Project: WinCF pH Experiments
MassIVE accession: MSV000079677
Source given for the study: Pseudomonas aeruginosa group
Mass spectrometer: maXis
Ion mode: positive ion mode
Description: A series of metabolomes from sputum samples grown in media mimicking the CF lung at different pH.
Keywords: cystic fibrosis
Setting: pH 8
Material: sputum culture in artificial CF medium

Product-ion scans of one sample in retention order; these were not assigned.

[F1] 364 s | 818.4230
119.084	350
135.082	157
164.929	129
184.073	999
185.080	98
198.131	114
235.189	98
253.003	95
387.191	180
390.245	106
391.389	96
415.214	247
433.322	96
437.193	478
438.244	146
451.179	96
453.168	148
512.218	112

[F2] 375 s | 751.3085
174.106	104
238.085	89
287.250	86
293.210	86
295.909	103
308.301	95
337.104	285
337.204	100
337.230	95
338.109	213
339.154	100
339.279	101
437.017	106
437.194	999
438.197	366
438.277	103
445.308	95
711.964	98

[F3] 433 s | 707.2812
149.015	63
166.970	70
167.032	97
184.074	71
185.085	76
185.128	69
191.101	69
221.138	67
227.195	63
257.232	80
273.159	93
301.267	68
365.135	999
366.140	276
397.150	72
415.229	78
422.254	70
521.195	96

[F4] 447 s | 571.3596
137.086	39
149.023	999
150.024	115
167.034	41
205.084	396
206.088	43
230.183	37
263.028	36
275.256	34
279.159	299
280.160	47
291.228	46
293.172	50
293.211	139
293.243	44
301.142	244
303.143	36
319.223	48

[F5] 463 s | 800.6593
96.935	98
144.063	78
184.074	999
204.087	76
247.241	156
252.266	165
253.284	103
264.270	250
265.275	98
316.180	79
485.270	84
602.594	116
603.584	98
604.617	80
620.595	195
621.602	145
661.616	97
783.649	95

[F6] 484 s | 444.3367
83.082	304
106.963	268
107.083	397
121.072	257
122.082	273
132.099	443
133.096	293
137.076	278
169.158	299
177.130	314
185.136	293
190.168	299
283.312	361
319.294	288
326.207	402
424.323	304
441.357	309
444.341	999

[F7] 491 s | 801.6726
184.074	999
185.077	70
252.267	48
264.269	257
265.275	52
284.183	41
591.581	83
592.370	52
602.584	130
603.591	66
604.600	66
620.594	163
621.596	74
659.599	44
660.612	55
661.614	44
782.646	54
801.682	54

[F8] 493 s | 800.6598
160.925	53
184.073	999
185.078	60
252.264	80
264.269	177
265.272	97
356.361	59
590.586	101
602.591	116
603.588	122
604.591	53
620.593	177
621.602	107
622.626	60
659.587	53
751.376	53
782.642	155
784.645	54

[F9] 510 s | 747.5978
124.996	68
184.073	999
184.116	55
185.076	100
204.085	93
310.308	54
353.271	86
377.267	60
413.266	65
414.259	55
419.276	61
419.315	59
577.522	75
603.537	58
604.545	56
605.547	106
606.552	65
747.606	81

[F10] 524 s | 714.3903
181.032	125
184.073	999
185.076	175
267.281	115
308.291	106
313.112	132
372.302	117
378.345	108
404.313	115
577.519	227
613.268	263
614.268	151
637.343	110
659.296	258
660.296	124
669.330	349
670.344	115
671.325	142

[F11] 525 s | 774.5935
85.103	121
97.103	134
131.070	117
133.085	317
139.024	114
175.097	118
177.113	197
184.074	999
185.079	164
210.853	115
255.260	127
299.290	246
343.320	115
548.329	115
581.236	131
659.290	356
660.289	190
774.603	174

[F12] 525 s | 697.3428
184.071	22
337.024	52
391.278	25
393.087	35
525.179	66
526.187	39
581.243	487
582.246	160
583.254	35
637.304	354
638.309	197
638.404	22
639.307	46
659.287	999
659.379	46
660.294	256
661.275	21
677.295	69
